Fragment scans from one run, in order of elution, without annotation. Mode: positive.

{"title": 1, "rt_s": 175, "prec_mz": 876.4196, "Mz": [136.051, 244.119, 245.122, 266.137, 340.194, 354.172, 372.173, 377.172, 429.205, 448.215, 451.224, 452.228, 505.233, 506.240, 522.266, 523.259, 633.301, 634.309, 677.339, 694.350, 695.357, 696.359], "intensity": [7, 100, 22, 9, 8, 14, 8, 19, 9, 20, 24, 10, 12, 13, 12, 13, 18, 14, 7, 26, 17, 8]}

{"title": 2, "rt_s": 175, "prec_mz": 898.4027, "Mz": [235.106, 245.124, 284.158, 312.105, 342.097, 376.175, 382.128, 407.219, 417.684, 436.183, 438.245, 444.233, 464.191, 466.163, 501.208, 524.260, 544.175, 658.307, 693.222, 708.320, 826.316, 898.398], "intensity": [19, 21, 19, 16, 17, 20, 20, 19, 18, 16, 17, 17, 17, 22, 31, 16, 18, 17, 17, 27, 18, 100]}

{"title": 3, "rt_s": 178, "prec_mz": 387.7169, "Mz": [101.094, 113.052, 116.051, 124.069, 129.085, 177.053, 178.058, 182.089, 184.121, 186.089, 188.094, 211.067, 213.112, 214.111, 225.131, 226.111, 239.089, 240.121, 244.117, 261.107, 283.129, 341.193], "intensity": [20, 21, 22, 18, 37, 41, 30, 17, 16, 17, 16, 23, 100, 26, 19, 20, 17, 18, 17, 17, 18, 17]}

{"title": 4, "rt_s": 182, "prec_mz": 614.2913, "Mz": [120.063, 126.039, 147.061, 149.056, 167.105, 177.057, 195.101, 213.115, 244.120, 245.121, 246.112, 249.127, 310.170, 341.176, 342.180, 407.222, 421.201, 438.231, 439.237, 504.274, 505.276, 614.290], "intensity": [9, 43, 16, 11, 20, 11, 31, 19, 66, 11, 12, 10, 26, 95, 28, 36, 9, 100, 26, 22, 9, 20]}

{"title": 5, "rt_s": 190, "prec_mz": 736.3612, "Mz": [169.072, 217.105, 247.120, 261.113, 266.108, 267.110, 277.118, 335.165, 363.162, 364.164, 365.208, 375.169, 397.248, 448.254, 449.251, 476.247, 477.255, 533.270, 537.287, 568.301, 569.313, 736.355], "intensity": [16, 23, 15, 20, 41, 35, 24, 100, 76, 17, 19, 17, 16, 88, 36, 72, 31, 69, 21, 50, 29, 17]}

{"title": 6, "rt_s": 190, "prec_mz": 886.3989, "Mz": [162.043, 217.079, 244.089, 274.101, 304.145, 375.123, 392.203, 439.236, 512.517, 551.345, 574.011, 613.218, 621.238, 655.261, 658.302, 661.274, 670.327, 711.371, 713.530, 728.315, 740.270, 886.399], "intensity": [10, 9, 11, 10, 9, 10, 10, 9, 12, 10, 10, 11, 11, 9, 10, 11, 9, 11, 10, 9, 10, 100]}

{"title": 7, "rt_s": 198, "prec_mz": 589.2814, "Mz": [86.079, 115.034, 155.104, 183.102, 200.129, 201.115, 211.105, 217.074, 228.125, 229.110, 229.146, 239.098, 241.074, 244.081, 247.122, 259.084, 308.124, 312.144, 326.136, 327.147, 343.154, 467.209], "intensity": [50, 31, 39, 28, 96, 48, 74, 45, 100, 41, 39, 41, 41, 41, 29, 29, 28, 33, 46, 29, 70, 29]}

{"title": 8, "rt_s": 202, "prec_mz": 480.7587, "Mz": [126.039, 169.122, 182.109, 195.102, 196.108, 197.116, 244.132, 245.142, 279.127, 280.129, 292.157, 293.165, 341.695, 376.181, 377.191, 389.212, 391.227, 391.274, 392.231, 458.268, 460.294, 473.233], "intensity": [22, 26, 58, 37, 23, 29, 33, 19, 100, 21, 30, 39, 18, 78, 18, 33, 78, 20, 27, 32, 30, 27]}

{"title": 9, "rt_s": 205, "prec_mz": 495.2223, "Mz": [136.061, 190.084, 213.111, 214.118, 215.125, 225.128, 229.147, 232.114, 261.146, 265.135, 266.104, 267.107, 283.098, 295.167, 308.156, 326.196, 335.168, 363.152, 393.091, 455.715, 456.254, 491.266], "intensity": [21, 14, 100, 27, 14, 16, 22, 19, 19, 14, 44, 22, 27, 16, 19, 68, 21, 16, 15, 15, 15, 17]}

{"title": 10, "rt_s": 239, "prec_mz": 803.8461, "Mz": [68.915, 86.950, 102.057, 112.030, 134.115, 182.841, 183.143, 204.072, 228.121, 228.160, 229.145, 230.147, 232.196, 245.106, 329.225, 350.201, 386.271, 403.154, 492.770, 559.235, 594.294, 698.270], "intensity": [6, 6, 6, 7, 7, 6, 6, 6, 6, 6, 100, 11, 6, 6, 6, 6, 6, 6, 7, 11, 6, 10]}

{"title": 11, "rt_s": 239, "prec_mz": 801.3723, "Mz": [86.081, 229.146, 230.149, 244.123, 257.078, 300.964, 308.872, 328.216, 328.953, 329.148, 438.978, 448.189, 455.171, 521.222, 529.332, 556.239, 599.284, 637.286, 652.349, 698.956, 787.369, 798.336], "intensity": [10, 100, 24, 10, 10, 11, 12, 17, 10, 10, 10, 12, 13, 11, 10, 13, 11, 12, 13, 11, 15, 13]}

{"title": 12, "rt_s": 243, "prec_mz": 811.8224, "Mz": [129.088, 167.008, 195.091, 204.081, 215.136, 229.002, 229.147, 230.144, 231.088, 231.164, 232.071, 240.095, 328.225, 559.259, 581.748, 583.183, 715.242, 788.382, 798.315, 799.340, 809.349, 811.823], "intensity": [7, 6, 6, 7, 7, 8, 100, 7, 8, 8, 7, 6, 7, 7, 6, 7, 7, 6, 10, 8, 13, 7]}

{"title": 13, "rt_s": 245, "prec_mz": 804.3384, "Mz": [129.086, 134.986, 183.137, 229.145, 230.144, 244.120, 251.096, 360.718, 423.289, 441.154, 528.361, 559.233, 560.282, 613.317, 619.397, 631.732, 651.577, 678.122, 699.238, 730.382, 786.451, 789.396], "intensity": [7, 8, 7, 100, 12, 9, 7, 7, 11, 7, 8, 8, 7, 7, 7, 8, 9, 8, 11, 8, 9, 8]}

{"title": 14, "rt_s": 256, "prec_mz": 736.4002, "Mz": [96.025, 159.077, 213.113, 215.135, 310.171, 311.178, 311.228, 320.117, 344.064, 356.156, 407.225, 407.268, 408.227, 421.242, 450.253, 504.278, 505.280, 505.335, 536.698, 553.186, 622.240, 736.403], "intensity": [12, 22, 34, 19, 100, 17, 13, 13, 14, 13, 52, 21, 21, 13, 12, 81, 32, 19, 14, 13, 13, 50]}

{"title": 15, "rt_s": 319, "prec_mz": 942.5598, "Mz": [101.052, 134.986, 249.127, 261.072, 262.191, 279.091, 283.160, 331.065, 344.130, 370.724, 410.685, 472.019, 503.293, 588.263, 598.082, 618.556, 628.943, 661.285, 666.340, 707.305, 819.018, 906.009], "intensity": [76, 92, 77, 57, 75, 100, 64, 80, 63, 62, 77, 74, 61, 79, 67, 85, 58, 68, 87, 68, 62, 69]}

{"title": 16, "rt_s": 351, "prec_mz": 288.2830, "Mz": [87.047, 88.057, 89.058, 102.077, 105.056, 106.069, 123.061, 144.067, 145.087, 151.141, 152.120, 155.129, 181.144, 189.079, 191.212, 202.047, 225.230, 226.248, 244.260, 270.273, 271.272, 288.281], "intensity": [13, 11, 14, 35, 11, 10, 11, 11, 14, 13, 13, 11, 12, 11, 8, 11, 12, 12, 10, 29, 15, 100]}

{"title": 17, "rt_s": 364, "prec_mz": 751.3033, "Mz": [134.984, 150.955, 169.117, 184.064, 238.116, 321.069, 325.992, 337.092, 338.157, 343.187, 357.205, 437.190, 438.191, 438.283, 443.273, 453.167, 455.190, 493.097, 495.289, 517.829, 606.905, 677.429], "intensity": [6, 7, 6, 12, 7, 9, 6, 9, 10, 7, 7, 100, 19, 8, 6, 6, 8, 8, 7, 6, 6, 8]}

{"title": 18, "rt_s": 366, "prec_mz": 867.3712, "Mz": [134.984, 157.061, 175.039, 222.864, 242.932, 302.035, 304.684, 386.216, 388.184, 438.179, 451.313, 452.188, 453.163, 454.165, 455.164, 456.176, 601.086, 630.914, 721.733, 791.872, 829.973, 850.898], "intensity": [4, 5, 6, 5, 6, 4, 4, 4, 5, 4, 5, 4, 100, 40, 20, 6, 5, 5, 4, 4, 4, 4]}

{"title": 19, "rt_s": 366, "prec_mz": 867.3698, "Mz": [104.086, 155.059, 301.044, 323.041, 398.224, 404.009, 428.183, 437.190, 438.197, 451.258, 452.788, 453.097, 453.164, 454.165, 455.169, 456.168, 502.255, 591.276, 647.079, 711.006, 715.396, 797.083], "intensity": [4, 3, 3, 3, 3, 3, 3, 8, 4, 3, 3, 3, 100, 29, 15, 9, 4, 3, 3, 3, 3, 3]}

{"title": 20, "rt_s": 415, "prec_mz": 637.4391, "Mz": [132.973, 134.906, 209.033, 215.098, 217.053, 237.929, 244.083, 300.868, 319.213, 319.666, 322.273, 323.195, 337.269, 338.098, 339.104, 341.201, 342.050, 342.206, 382.296, 393.391, 396.013, 408.179], "intensity": [12, 11, 11, 15, 11, 13, 12, 13, 12, 16, 14, 16, 13, 13, 11, 100, 11, 38, 12, 11, 12, 15]}

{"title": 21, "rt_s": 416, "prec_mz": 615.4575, "Mz": [132.975, 169.057, 176.053, 224.014, 227.053, 242.272, 301.211, 302.224, 319.218, 319.264, 320.219, 328.045, 334.216, 337.090, 338.102, 342.212, 386.990, 411.806, 465.915, 513.256, 597.295, 600.219], "intensity": [13, 10, 10, 10, 12, 9, 17, 11, 100, 26, 10, 10, 13, 12, 11, 10, 9, 10, 10, 9, 9, 12]}

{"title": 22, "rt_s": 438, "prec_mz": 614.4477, "Mz": [121.093, 198.951, 225.104, 257.799, 284.859, 290.968, 301.135, 307.117, 321.083, 335.187, 336.116, 337.099, 338.101, 339.104, 346.025, 359.002, 403.178, 437.189, 462.762, 473.939, 499.310, 555.380], "intensity": [15, 9, 8, 7, 7, 9, 14, 9, 8, 7, 7, 100, 32, 10, 8, 8, 8, 8, 10, 10, 10, 22]}

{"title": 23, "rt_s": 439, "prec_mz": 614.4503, "Mz": [72.972, 116.974, 151.993, 153.135, 164.917, 205.076, 213.146, 216.974, 254.820, 257.059, 293.139, 301.128, 302.145, 337.098, 337.232, 338.101, 338.256, 339.106, 339.185, 455.147, 556.377, 557.398], "intensity": [13, 9, 12, 9, 8, 9, 10, 8, 10, 11, 10, 25, 9, 100, 9, 19, 8, 13, 9, 9, 12, 9]}

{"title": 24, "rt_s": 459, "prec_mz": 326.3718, "Mz": [105.011, 110.100, 136.072, 170.181, 172.061, 184.196, 186.209, 187.208, 187.213, 195.099, 197.238, 199.102, 226.116, 226.182, 294.778, 315.991, 324.239, 326.374], "intensity": [3, 5, 7, 6, 7, 19, 41, 12, 9, 10, 9, 9, 8, 10, 3, 7, 3, 100]}

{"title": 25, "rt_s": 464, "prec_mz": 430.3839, "Mz": [102.073, 134.008, 134.068, 134.986, 176.048, 225.967, 230.046, 254.249, 264.251, 275.155, 292.880, 297.251, 311.287, 312.288, 314.318, 317.193, 320.160, 335.205, 348.224, 371.248, 390.348, 430.379], "intensity": [12, 9, 9, 9, 12, 13, 7, 12, 9, 10, 9, 7, 100, 39, 11, 9, 8, 9, 7, 9, 13, 8]}

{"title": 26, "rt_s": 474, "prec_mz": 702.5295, "Mz": [134.991, 140.052, 150.050, 171.165, 175.081, 184.062, 184.099, 185.090, 199.020, 233.023, 264.261, 305.954, 332.949, 336.976, 337.266, 350.841, 371.060, 397.169, 408.203, 414.966, 543.188, 669.412], "intensity": [13, 11, 12, 16, 13, 100, 14, 11, 12, 12, 13, 11, 11, 14, 20, 13, 16, 12, 14, 12, 11, 13]}

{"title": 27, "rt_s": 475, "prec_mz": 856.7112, "Mz": [134.993, 184.062, 185.066, 192.060, 322.913, 363.214, 390.797, 411.052, 433.915, 434.230, 488.864, 504.110, 511.857, 518.688, 522.003, 574.245, 576.528, 602.944, 817.603, 838.575, 846.652, 856.703], "intensity": [14, 100, 13, 13, 13, 12, 13, 13, 11, 11, 11, 13, 11, 13, 11, 14, 11, 11, 13, 12, 13, 14]}

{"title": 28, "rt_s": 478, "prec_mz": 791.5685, "Mz": [112.103, 113.116, 127.094, 146.968, 157.002, 163.991, 182.925, 184.063, 185.064, 186.980, 352.281, 402.991, 411.258, 422.975, 497.353, 515.281, 603.529, 605.550, 606.551, 607.559, 735.523, 789.626], "intensity": [13, 13, 12, 19, 15, 13, 15, 100, 25, 12, 19, 13, 13, 15, 12, 13, 26, 49, 58, 25, 12, 22]}

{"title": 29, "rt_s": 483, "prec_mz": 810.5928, "Mz": [86.077, 113.078, 124.987, 146.963, 146.997, 168.050, 174.965, 184.061, 185.067, 207.988, 212.041, 218.905, 303.983, 306.960, 377.897, 387.181, 484.793, 526.314, 614.454, 721.160, 752.511, 807.612], "intensity": [6, 6, 13, 8, 7, 6, 6, 100, 18, 15, 7, 12, 6, 7, 7, 6, 6, 6, 6, 6, 7, 7]}

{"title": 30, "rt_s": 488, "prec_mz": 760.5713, "Mz": [87.988, 112.069, 121.012, 128.909, 130.115, 133.071, 134.077, 143.101, 162.043, 184.061, 185.065, 197.034, 197.210, 247.007, 269.030, 304.971, 317.200, 362.842, 368.327, 511.820, 706.268, 758.563], "intensity": [14, 12, 11, 11, 12, 15, 11, 10, 12, 100, 20, 12, 14, 11, 11, 12, 13, 13, 12, 11, 11, 15]}

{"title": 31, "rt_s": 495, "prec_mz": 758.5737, "Mz": [86.076, 133.999, 146.972, 184.061, 184.855, 185.063, 186.068, 204.078, 241.252, 242.919, 256.814, 276.133, 306.115, 337.271, 425.259, 459.317, 460.887, 495.360, 499.185, 574.135, 577.355, 758.566], "intensity": [8, 8, 7, 100, 7, 7, 8, 7, 8, 8, 7, 8, 8, 7, 7, 8, 7, 7, 7, 7, 8, 8]}

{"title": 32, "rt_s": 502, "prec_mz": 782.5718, "Mz": [104.086, 120.986, 146.971, 155.003, 161.119, 176.051, 184.005, 184.062, 202.995, 270.968, 285.252, 314.294, 329.119, 335.348, 340.288, 353.274, 367.143, 389.321, 484.111, 721.476, 724.534, 780.555], "intensity": [9, 8, 8, 9, 9, 8, 8, 100, 8, 7, 9, 10, 8, 8, 9, 8, 8, 9, 10, 8, 8, 10]}

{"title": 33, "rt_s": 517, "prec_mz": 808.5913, "Mz": [83.026, 86.074, 107.069, 146.967, 147.970, 153.997, 175.950, 184.062, 185.065, 204.175, 207.985, 256.948, 259.949, 339.276, 372.816, 426.292, 504.364, 508.287, 523.462, 605.541, 627.530, 645.825], "intensity": [10, 8, 9, 20, 7, 8, 9, 100, 16, 8, 16, 9, 8, 12, 7, 8, 8, 9, 8, 13, 12, 8]}

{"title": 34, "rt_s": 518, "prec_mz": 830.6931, "Mz": [86.076, 111.099, 146.963, 148.920, 169.013, 176.040, 184.061, 185.066, 233.187, 337.100, 343.061, 345.056, 563.765, 566.652, 576.992, 674.978, 683.116, 709.632, 768.581, 774.533, 786.565, 830.696], "intensity": [11, 14, 20, 13, 12, 11, 100, 11, 13, 12, 11, 12, 13, 12, 11, 11, 13, 11, 11, 13, 13, 19]}

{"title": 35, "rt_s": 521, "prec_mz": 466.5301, "Mz": [95.071, 107.073, 124.927, 134.989, 160.962, 162.038, 176.056, 184.876, 217.020, 235.079, 242.272, 266.035, 270.843, 275.941, 292.914, 295.909, 311.838, 320.264, 325.188, 349.216, 464.187, 466.531], "intensity": [11, 14, 11, 9, 13, 11, 9, 9, 7, 10, 8, 10, 7, 7, 8, 9, 12, 9, 11, 8, 12, 100]}

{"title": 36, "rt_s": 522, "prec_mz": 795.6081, "Mz": [86.076, 89.871, 97.082, 122.088, 146.966, 163.141, 184.062, 184.099, 207.982, 247.223, 288.930, 339.271, 367.313, 467.331, 506.214, 590.560, 604.531, 605.546, 606.549, 735.532, 789.618, 793.617], "intensity": [9, 10, 9, 9, 10, 10, 100, 10, 9, 9, 9, 14, 10, 9, 9, 10, 15, 14, 11, 19, 10, 12]}

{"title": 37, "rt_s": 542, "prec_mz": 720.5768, "Mz": [115.984, 135.099, 166.146, 184.061, 184.871, 185.068, 279.260, 283.304, 327.214, 337.108, 338.096, 365.302, 405.268, 441.338, 463.874, 464.730, 542.474, 577.516, 578.525, 664.488, 665.457, 720.586], "intensity": [7, 7, 7, 100, 8, 16, 7, 7, 10, 7, 7, 7, 7, 7, 8, 8, 13, 10, 12, 8, 8, 14]}

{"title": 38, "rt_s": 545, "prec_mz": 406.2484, "Mz": [85.947, 91.035, 94.049, 106.861, 119.072, 120.072, 134.087, 168.030, 184.062, 185.060, 187.154, 196.102, 197.105, 210.077, 211.121, 212.128, 241.209, 265.209, 288.157, 328.866, 370.712, 406.247], "intensity": [6, 14, 5, 8, 11, 6, 6, 7, 9, 7, 6, 78, 8, 6, 6, 6, 6, 6, 6, 5, 7, 100]}

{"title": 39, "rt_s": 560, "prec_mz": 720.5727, "Mz": [86.083, 124.981, 179.792, 184.063, 185.063, 200.068, 213.102, 220.056, 250.919, 268.975, 290.931, 298.019, 311.877, 340.298, 360.314, 540.537, 552.499, 577.521, 578.508, 593.361, 686.597, 717.519], "intensity": [10, 10, 11, 100, 24, 10, 10, 9, 9, 9, 9, 12, 9, 9, 9, 9, 11, 11, 10, 11, 9, 16]}

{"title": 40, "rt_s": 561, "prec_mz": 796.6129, "Mz": [85.082, 102.985, 119.071, 124.987, 146.968, 148.971, 157.074, 184.062, 185.066, 194.994, 226.944, 260.045, 274.994, 282.276, 605.559, 607.564, 667.495, 735.530, 737.550, 738.548, 742.580, 794.606], "intensity": [8, 7, 7, 6, 13, 7, 6, 100, 15, 13, 6, 8, 6, 6, 9, 8, 7, 12, 7, 8, 6, 15]}

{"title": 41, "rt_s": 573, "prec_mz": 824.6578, "Mz": [53.041, 140.057, 151.992, 167.093, 184.016, 184.062, 185.062, 258.812, 265.173, 278.204, 305.966, 320.854, 423.270, 423.321, 424.319, 424.374, 425.323, 441.331, 442.329, 444.358, 550.490, 824.652], "intensity": [8, 7, 7, 7, 7, 100, 17, 7, 7, 9, 8, 7, 6, 77, 34, 8, 9, 79, 18, 8, 10, 7]}

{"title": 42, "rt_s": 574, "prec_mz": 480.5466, "Mz": [49.064, 101.045, 176.058, 184.878, 212.994, 228.256, 229.989, 239.926, 240.727, 243.266, 256.288, 270.336, 273.115, 292.217, 293.731, 337.086, 337.148, 348.261, 353.314, 423.198, 438.011, 480.543], "intensity": [7, 10, 7, 10, 7, 7, 7, 8, 8, 6, 13, 7, 6, 7, 7, 8, 7, 7, 9, 8, 7, 100]}

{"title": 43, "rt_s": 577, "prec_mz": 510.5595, "Mz": [66.006, 83.068, 113.078, 123.026, 168.022, 227.188, 254.278, 258.068, 258.272, 267.221, 269.288, 282.309, 284.330, 386.185, 400.107, 407.493, 492.551, 493.548, 504.811, 507.404, 508.581, 510.556], "intensity": [11, 8, 9, 7, 8, 9, 9, 9, 11, 10, 7, 34, 10, 7, 9, 8, 18, 14, 8, 9, 44, 100]}

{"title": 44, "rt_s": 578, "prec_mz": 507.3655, "Mz": [138.893, 184.885, 206.880, 224.092, 238.905, 242.276, 243.273, 254.274, 258.270, 265.203, 273.214, 282.312, 324.347, 329.245, 343.232, 379.170, 391.945, 463.456, 475.217, 505.333, 505.383, 507.364], "intensity": [21, 22, 20, 20, 23, 23, 21, 31, 27, 24, 26, 25, 26, 22, 24, 21, 25, 22, 21, 24, 23, 100]}

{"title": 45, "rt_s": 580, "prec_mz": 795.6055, "Mz": [124.985, 146.966, 154.115, 158.112, 184.062, 185.063, 194.994, 339.284, 341.304, 604.521, 605.441, 605.531, 606.547, 607.549, 608.566, 611.512, 612.515, 735.531, 736.532, 737.534, 738.544, 777.267], "intensity": [6, 19, 5, 6, 100, 18, 14, 6, 7, 5, 5, 13, 6, 12, 12, 6, 5, 11, 5, 6, 7, 6]}

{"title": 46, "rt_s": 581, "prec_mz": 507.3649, "Mz": [85.082, 97.082, 133.071, 134.986, 177.099, 178.098, 271.265, 282.308, 290.091, 299.115, 341.323, 365.187, 367.302, 371.172, 395.313, 409.333, 465.383, 488.491, 492.542, 504.279, 505.373, 507.366], "intensity": [32, 32, 61, 32, 37, 56, 36, 33, 39, 32, 34, 39, 36, 33, 43, 36, 35, 34, 40, 37, 45, 100]}

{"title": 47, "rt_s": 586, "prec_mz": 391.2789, "Mz": [106.046, 121.012, 132.977, 149.010, 149.050, 150.010, 151.018, 158.953, 160.022, 165.105, 184.875, 204.069, 246.009, 251.143, 260.083, 277.138, 284.088, 307.162, 338.189, 388.395, 389.233, 389.308], "intensity": [12, 21, 8, 100, 7, 23, 10, 6, 10, 7, 9, 7, 10, 9, 8, 11, 7, 7, 9, 6, 6, 12]}

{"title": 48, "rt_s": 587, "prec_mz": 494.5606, "Mz": [128.136, 145.030, 162.892, 163.138, 167.977, 184.882, 185.867, 191.066, 211.173, 256.906, 270.308, 293.139, 300.799, 306.121, 336.313, 362.188, 362.952, 366.354, 369.003, 431.227, 474.323, 494.566], "intensity": [9, 12, 10, 11, 13, 9, 9, 8, 11, 9, 13, 8, 8, 8, 10, 8, 12, 8, 8, 8, 8, 100]}

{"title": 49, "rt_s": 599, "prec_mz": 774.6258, "Mz": [86.079, 103.928, 124.072, 133.073, 145.994, 159.103, 161.012, 163.993, 167.960, 184.061, 185.069, 218.910, 223.092, 257.103, 330.269, 333.300, 385.263, 613.542, 732.484, 771.578, 772.528, 772.610], "intensity": [7, 6, 6, 7, 7, 6, 7, 7, 6, 100, 12, 6, 6, 7, 6, 6, 6, 6, 6, 6, 6, 13]}

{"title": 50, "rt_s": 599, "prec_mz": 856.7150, "Mz": [114.848, 145.070, 163.047, 165.107, 184.062, 185.063, 186.061, 211.029, 226.935, 227.128, 305.979, 306.013, 374.261, 375.073, 534.301, 548.938, 579.869, 731.524, 785.572, 787.039, 852.671, 853.635], "intensity": [13, 14, 12, 12, 100, 12, 17, 14, 13, 15, 19, 11, 12, 11, 12, 15, 13, 12, 13, 12, 13, 15]}

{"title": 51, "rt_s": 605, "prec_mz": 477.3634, "Mz": [65.008, 158.954, 168.026, 184.878, 185.878, 208.165, 221.016, 242.837, 250.174, 256.285, 263.161, 277.105, 283.107, 284.799, 326.333, 332.304, 337.101, 346.791, 363.176, 366.054, 379.162, 399.268], "intensity": [78, 64, 100, 79, 66, 92, 61, 69, 57, 73, 73, 62, 60, 86, 66, 64, 94, 60, 69, 77, 73, 64]}

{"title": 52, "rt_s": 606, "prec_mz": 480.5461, "Mz": [90.956, 118.027, 167.026, 175.911, 206.888, 228.227, 228.262, 229.224, 242.272, 244.835, 256.249, 256.292, 257.088, 257.254, 270.307, 275.007, 284.302, 304.839, 337.100, 379.200, 426.280, 480.548], "intensity": [5, 5, 5, 4, 5, 4, 5, 5, 11, 4, 4, 5, 5, 6, 7, 4, 4, 4, 4, 4, 4, 100]}

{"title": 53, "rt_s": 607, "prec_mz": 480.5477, "Mz": [87.032, 133.071, 158.057, 162.038, 162.976, 176.052, 191.011, 196.061, 199.091, 220.951, 233.038, 242.277, 255.055, 256.255, 257.247, 284.803, 295.031, 309.019, 355.856, 394.231, 415.201, 476.166], "intensity": [71, 55, 55, 61, 55, 61, 58, 60, 60, 81, 61, 100, 75, 94, 76, 58, 65, 65, 58, 69, 58, 57]}

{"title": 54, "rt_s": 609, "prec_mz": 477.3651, "Mz": [80.931, 112.057, 121.084, 139.068, 184.877, 185.871, 195.967, 209.228, 217.041, 228.238, 242.285, 256.251, 259.107, 324.322, 360.148, 371.187, 417.197, 422.978, 437.476, 474.333, 475.235, 475.331], "intensity": [73, 71, 54, 73, 63, 61, 68, 46, 66, 73, 51, 100, 67, 54, 53, 53, 47, 51, 66, 69, 60, 58]}

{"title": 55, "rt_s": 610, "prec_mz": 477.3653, "Mz": [125.078, 181.071, 184.882, 204.053, 228.224, 242.291, 242.845, 244.042, 244.089, 256.255, 256.292, 308.111, 334.161, 362.252, 365.285, 397.153, 400.933, 433.236, 441.167, 474.302, 475.342, 475.428], "intensity": [87, 76, 74, 93, 96, 81, 76, 81, 84, 87, 74, 94, 74, 76, 100, 84, 91, 76, 75, 76, 82, 75]}

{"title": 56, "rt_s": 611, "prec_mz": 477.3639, "Mz": [88.869, 107.955, 115.877, 154.992, 157.131, 181.186, 182.884, 184.883, 196.850, 210.778, 228.230, 242.286, 249.180, 252.736, 256.256, 257.263, 270.303, 271.163, 407.295, 416.408, 431.260, 475.304], "intensity": [39, 41, 50, 44, 49, 54, 49, 43, 41, 43, 61, 44, 59, 45, 100, 46, 44, 43, 43, 49, 43, 40]}

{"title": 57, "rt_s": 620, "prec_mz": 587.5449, "Mz": [80.932, 119.994, 151.995, 176.052, 184.879, 190.001, 227.113, 233.011, 257.100, 264.251, 264.280, 297.885, 308.721, 316.850, 321.862, 329.237, 344.764, 403.209, 441.289, 442.305, 469.228, 587.548], "intensity": [14, 12, 13, 14, 13, 14, 16, 13, 11, 11, 15, 11, 13, 13, 12, 12, 13, 11, 25, 19, 12, 100]}

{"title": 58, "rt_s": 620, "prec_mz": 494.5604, "Mz": [128.055, 134.008, 147.002, 172.071, 174.004, 184.878, 184.900, 185.975, 204.982, 236.077, 242.275, 242.838, 254.030, 288.143, 296.319, 306.932, 307.096, 346.790, 359.205, 492.425, 492.536, 494.561], "intensity": [16, 13, 12, 23, 15, 15, 14, 14, 13, 13, 15, 18, 12, 14, 15, 14, 15, 15, 13, 14, 18, 100]}

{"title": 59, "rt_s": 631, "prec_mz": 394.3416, "Mz": [80.927, 82.928, 103.991, 134.083, 136.148, 141.075, 162.041, 184.878, 184.966, 224.145, 227.185, 240.114, 282.208, 309.120, 310.303, 312.316, 321.104, 322.250, 323.257, 327.174, 388.928, 394.342], "intensity": [8, 8, 10, 19, 9, 9, 7, 14, 8, 11, 10, 9, 7, 9, 7, 7, 7, 9, 9, 7, 8, 100]}

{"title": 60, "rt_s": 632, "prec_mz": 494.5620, "Mz": [87.956, 128.939, 147.004, 182.879, 184.061, 184.875, 202.881, 206.994, 217.067, 239.107, 242.288, 243.279, 253.021, 254.027, 255.087, 270.307, 274.948, 309.102, 315.073, 451.984, 480.352, 494.561], "intensity": [9, 8, 7, 10, 7, 22, 7, 8, 8, 8, 7, 7, 7, 8, 7, 7, 8, 8, 8, 10, 7, 100]}

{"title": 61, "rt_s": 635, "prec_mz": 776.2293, "Mz": [134.984, 163.995, 184.062, 193.980, 216.921, 221.134, 226.943, 233.127, 239.136, 299.060, 314.269, 319.063, 336.189, 342.028, 355.067, 356.065, 361.259, 429.081, 461.194, 662.575, 724.390, 731.491], "intensity": [14, 28, 100, 16, 19, 15, 21, 15, 16, 19, 14, 16, 17, 16, 20, 15, 15, 27, 14, 16, 16, 20]}

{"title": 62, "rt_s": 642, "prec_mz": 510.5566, "Mz": [85.091, 111.093, 120.077, 124.925, 142.923, 171.983, 176.063, 184.876, 205.104, 242.832, 247.035, 254.272, 256.265, 258.272, 282.309, 284.299, 315.969, 464.506, 492.544, 493.546, 508.576, 510.559], "intensity": [7, 8, 10, 8, 14, 8, 7, 9, 8, 8, 8, 26, 11, 14, 17, 9, 10, 8, 17, 10, 47, 100]}

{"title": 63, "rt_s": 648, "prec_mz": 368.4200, "Mz": [77.887, 127.106, 134.987, 155.005, 162.082, 162.986, 166.090, 184.873, 201.105, 203.128, 212.076, 245.106, 248.021, 266.104, 273.109, 282.278, 284.283, 324.319, 325.322, 332.685, 360.715, 368.422], "intensity": [9, 8, 9, 8, 9, 7, 10, 9, 10, 7, 9, 8, 8, 8, 9, 7, 9, 22, 7, 9, 10, 100]}

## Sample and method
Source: Homo sapiens
MS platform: maXis
Method: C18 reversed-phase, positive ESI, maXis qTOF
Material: sputum
Data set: Cross Sectional CF Sputum Samples
Tags: cystic fibrosis, sputum
Repository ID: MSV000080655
